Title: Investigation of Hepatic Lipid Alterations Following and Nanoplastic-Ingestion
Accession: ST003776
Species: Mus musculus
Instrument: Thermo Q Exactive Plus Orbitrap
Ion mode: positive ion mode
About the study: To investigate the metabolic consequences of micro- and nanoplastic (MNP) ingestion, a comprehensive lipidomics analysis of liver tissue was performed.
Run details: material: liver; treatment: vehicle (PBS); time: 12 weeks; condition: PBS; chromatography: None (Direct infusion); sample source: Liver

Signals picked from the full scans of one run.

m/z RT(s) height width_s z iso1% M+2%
416.248 661 8.7e4 10 - - -
400.378 661 3.8e4 2 - - -
406.352 661 3.3e4 3 - - -
420.259 661 3.1e4 2 - - -
383.241 661 1.5e4 5 - - -
407.168 662 1.7e4 4 - - -
413.196 662 2.8e4 7 - - -
389.345 662 1.7e4 3 - - -
424.363 663 4.3e4 10 - - -
402.191 663 3.5e4 4 - - -
405.222 663 3.0e4 7 - - -
412.746 663 3.0e4 5 - - -
385.250 663 1.9e4 6 - - -
414.934 663 1.8e4 2 - - -
408.216 663 2.4e4 6 - - -
382.301 663 2.4e4 3 - - -
398.761 664 6.4e4 3 - - -
384.383 664 1.9e4 7 - - -
389.304 664 1.9e4 7 - - -
422.591 664 5.2e4 2 - - -
391.106 664 4.6e4 4 - - -
404.159 664 1.8e4 4 - - -
396.222 665 5.9e4 4 - - -
410.762 665 4.7e4 3 - - -
419.234 665 4.6e4 6 - - -
408.259 665 2.0e4 6 - - -
386.362 665 1.8e4 6 - - -
407.287 666 4.8e4 2 - - -
424.282 666 4.8e4 3 - - -
419.223 666 3.5e4 4 - - -
411.264 666 1.7e4 4 - - -
400.984 666 1.7e4 9 - - -
384.237 666 1.6e4 8 - - -
427.324 667 6.4e4 4 - - -
410.238 667 4.6e4 2 - - -
416.285 667 3.6e4 8 - - -
403.273 667 3.4e4 3 - - -
389.345 667 3.3e4 5 - - -
429.227 668 4.8e4 6 - - -
427.142 668 7.5e4 3 - - -
391.232 668 6.5e4 3 - - -
404.264 668 5.5e4 4 - - -
429.233 668 4.8e4 7 - - -
429.190 668 4.6e4 6 - - -
428.137 668 4.2e4 2 - - -
388.305 668 4.1e4 4 - - -
396.742 668 2.2e4 7 - - -
385.200 668 2.2e4 6 - - -
422.926 669 5.7e4 4 - - -
390.733 669 2.3e4 6 - - -
397.243 669 2.1e4 7 - - -
391.211 669 2.0e4 3 - - -
